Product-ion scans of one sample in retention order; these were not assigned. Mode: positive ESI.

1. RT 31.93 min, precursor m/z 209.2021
strong (>30%): 124.0927 139.0858 149.0287 152.1207 167.0960 182.1915 190.9964 192.1336
medium (5-30%): 153.0651 206.2386

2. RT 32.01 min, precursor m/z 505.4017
strong (>30%): 447.1917 497.0519
medium (5-30%): 333.3222 347.1512 355.0335 356.1157 367.0657 375.3595 388.9442 417.2451 420.9395 423.0724 429.3201 431.2281 444.6848 445.3448 446.2724 448.1933 459.3648 462.4246 463.3159 464.1556 469.2542 487.3178 488.2473 489.1068 499.4759
weak (<5%): 149.1775 181.2060 183.1111 238.9390 263.0192 317.3769 345.2363 377.1712 497.7838

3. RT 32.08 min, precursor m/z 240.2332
strong (>30%): 100.0943 180.1413 181.1861
medium (5-30%): 123.1384 141.1528 154.1650 155.1981 164.1272 182.2264 183.1956 194.2269 222.1672 223.2144
weak (<5%): 72.1052 179.1820

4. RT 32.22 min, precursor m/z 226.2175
strong (>30%): 141.1181 166.1156 167.1619
medium (5-30%): 123.1545 150.1277 165.1617 168.1564 184.1260 209.1934

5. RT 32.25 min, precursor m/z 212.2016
strong (>30%): 72.1007 86.1138 100.1193 141.1174
medium (5-30%): 123.1524 126.0738 152.1056 153.1411 155.1835 170.1699 194.0898 195.1817
weak (<5%): 138.0825 140.0862 142.1438 168.2171

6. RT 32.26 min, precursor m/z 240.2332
strong (>30%): 240.2331
medium (5-30%): 100.1165 180.1351 181.1786
weak (<5%): 86.1168 123.1221 136.0330 140.1618 141.1243 142.1311 182.2172 194.1411 222.1855 223.2003

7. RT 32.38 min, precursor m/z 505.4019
strong (>30%): 445.1376 447.1545 487.3464 488.3520 496.8398 497.4629
medium (5-30%): 269.1046 343.0182 345.2146 348.0001 357.2368 361.2475 363.2687 387.2170 391.3619 411.2869 417.2687 419.4119 420.2553 421.0106 423.1122 424.0808 431.1860 437.4407 443.2942 446.2714 448.3123 459.0876 461.4054 462.1441 463.2083 464.1778 467.6539 469.2870 475.1158 499.0176

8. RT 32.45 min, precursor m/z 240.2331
strong (>30%): 180.0969 181.1828
medium (5-30%): 123.0585 155.1879 182.2006 183.2110 222.2104 223.2291
weak (<5%): 124.1525 150.0157 198.2096

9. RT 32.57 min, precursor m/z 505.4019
strong (>30%): 447.1688 487.2985 497.0139
medium (5-30%): 253.1702 355.0048 357.1659 391.3047 417.2740 420.1951 421.0718 423.0093 431.1234 436.9212 445.2314 446.1898 448.2451 461.2168 462.3073 464.0172 488.3297
weak (<5%): 227.0939 286.8195 356.0696 363.1080 373.2383 399.3504 425.3939 427.3297 428.2792 439.1781 443.4036 468.0988 469.2708 470.2869 476.1575 497.7807

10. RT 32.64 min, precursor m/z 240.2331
strong (>30%): 100.1152 141.1517 180.1924
medium (5-30%): 164.1139 194.2196 222.1733 223.1202
weak (<5%): 124.0324 168.2176 179.1317

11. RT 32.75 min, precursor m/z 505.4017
strong (>30%): 421.0421 445.0718 447.2212 487.3731 496.9143 497.5257
medium (5-30%): 253.0224 292.9992 321.2892 329.2461 343.2460 349.1327 354.9399 365.1807 375.2155 387.2488 389.1732 417.2752 418.2947 420.2829 423.2197 424.2475 427.1493 431.3038 432.2938 443.4970 446.1725 448.1072 459.1603 461.2708 461.9863 488.3692
weak (<5%): 149.1945 251.2197 336.9658 463.4525

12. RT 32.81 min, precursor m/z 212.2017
strong (>30%): 72.0949 100.1386 141.0739 152.1738 153.1892
medium (5-30%): 127.1610 128.1539 140.1040 155.1598 166.0800 170.1326 194.1597 195.2222
weak (<5%): 112.1221 124.1665 136.1799 151.0977

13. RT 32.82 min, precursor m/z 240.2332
strong (>30%): 100.1272 141.1392 180.1274 181.1534
medium (5-30%): 86.1014 123.1135 136.1813 164.1302 182.1907 183.1561 194.1746 198.2215 222.2570
weak (<5%): 178.9302 206.2174

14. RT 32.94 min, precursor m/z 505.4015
strong (>30%): 445.2214 447.3347 487.4560 488.2586 496.8724 497.5203
medium (5-30%): 281.0461 287.1995 293.1509 319.2740 333.3641 335.0080 351.1993 357.3475 363.3932 365.3347 367.3560 370.9524 373.2276 375.2308 384.2666 387.2097 400.8939 411.3103 417.3713 420.2123 421.1289 424.2411 430.3713 448.3084 460.9967 462.1249 463.9795 467.1512 469.2249 491.7352

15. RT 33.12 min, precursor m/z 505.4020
strong (>30%): 445.2459 487.2671 488.2339 496.9193
medium (5-30%): 253.0764 280.8504 303.2371 333.2419 341.2205 349.1325 355.0885 356.0215 373.3944 375.1762 387.1036 417.3349 420.4322 421.1022 422.9848 423.9248 446.1145 447.1792 447.8250 459.3343 461.4709 463.1907 470.9474 493.8235 497.7044 499.8495
weak (<5%): 288.8449 399.1280 411.3447 428.3222 429.4734 464.0506

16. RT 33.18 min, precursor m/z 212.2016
strong (>30%): 86.0988 141.1029 152.1382
medium (5-30%): 108.1323 123.1442 126.1270 153.1049 166.1000 169.2112 170.1353
weak (<5%): 124.1218 142.0975

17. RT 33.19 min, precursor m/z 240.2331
strong (>30%): 100.1392 180.2087 181.1858
medium (5-30%): 123.1461 141.1870 155.2011 164.1361 194.1746 198.2348 222.1899 223.1921
weak (<5%): 124.0367 136.0774 152.1502 169.1976 183.1895

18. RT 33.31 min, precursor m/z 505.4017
strong (>30%): 445.1866 447.2867 487.3315 488.1937 497.0070
medium (5-30%): 283.0488 293.0274 297.0453 320.2711 332.6556 337.3120 344.1143 346.0145 347.1669 355.0385 359.0426 363.0721 387.2164 401.1648 405.1140 411.3943 418.9904 420.0364 421.1369 423.1534 424.1292 431.2265 446.4872 448.2971 459.3696 460.3992 461.1596 463.2518 478.2392
weak (<5%): 179.1835 197.2366

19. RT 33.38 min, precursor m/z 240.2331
strong (>30%): 100.1013 141.0841 180.1207 181.1375
medium (5-30%): 124.0761 164.1594 168.1902 182.1744 183.1023 222.1919 223.2245
weak (<5%): 136.1781 142.1772 163.0614 166.0009 169.2005 179.1339 194.2153 204.1729

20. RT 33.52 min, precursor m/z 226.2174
strong (>30%): 166.1086 226.2187
medium (5-30%): 86.0930 100.1123 141.1277 167.1901 168.1956
weak (<5%): 123.1312 140.1452 165.0992 169.1826 208.1981 209.2676

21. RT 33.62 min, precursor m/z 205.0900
strong (>30%): 149.0898 187.1609
medium (5-30%): 135.1225 145.1313 147.0950 159.2038 161.1135 164.0722 177.0309 189.0161
weak (<5%): 105.0398 162.1158 188.0596 199.1764 200.0717 202.9325

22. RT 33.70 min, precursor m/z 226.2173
strong (>30%): 100.1329 141.0950 166.1112 167.1881
medium (5-30%): 72.0985 123.1566 184.1113 208.1667 209.2172

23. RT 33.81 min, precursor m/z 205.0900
strong (>30%): 149.0797
medium (5-30%): 147.1541 159.0633 161.1118 163.0870 164.0769 188.1484
weak (<5%): 104.1174 135.0820 144.0096 162.1766 177.0815

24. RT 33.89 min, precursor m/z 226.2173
strong (>30%): 86.1144 100.1254 141.1223 166.0827 167.1455
medium (5-30%): 123.0894 150.0993 168.1885 184.2293 208.1726 209.1441
weak (<5%): 155.1239 165.0774

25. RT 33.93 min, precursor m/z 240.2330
strong (>30%): 100.1226 180.2136 181.2111
medium (5-30%): 136.0771 164.1645 182.2205 194.2305 222.2405 223.1893
weak (<5%): 140.1661

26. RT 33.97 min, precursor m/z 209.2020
strong (>30%): 209.2047
medium (5-30%): 124.1477 139.1096 149.0506 152.1380 167.1290 191.1497 192.2319
weak (<5%): 110.0982 153.1471 166.2006

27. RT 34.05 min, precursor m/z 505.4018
strong (>30%): 445.2406 447.0897 487.3857 488.3719 496.8406 497.5132
medium (5-30%): 181.0335 251.9739 303.1393 313.2879 318.0825 347.1057 351.3188 355.0622 357.8164 361.3327 363.0841 373.2069 376.1655 385.3383 389.2074 404.4619 414.2829 417.4049 420.4431 421.1267 423.8142 431.2101 442.1051 443.5298 448.1219 459.3604 461.8109 469.2678 470.2715 499.3252

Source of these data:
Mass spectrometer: LTQ Velos ETD
Method: lipidomics LC-MS/MS positive mode
Run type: blank
Dataset: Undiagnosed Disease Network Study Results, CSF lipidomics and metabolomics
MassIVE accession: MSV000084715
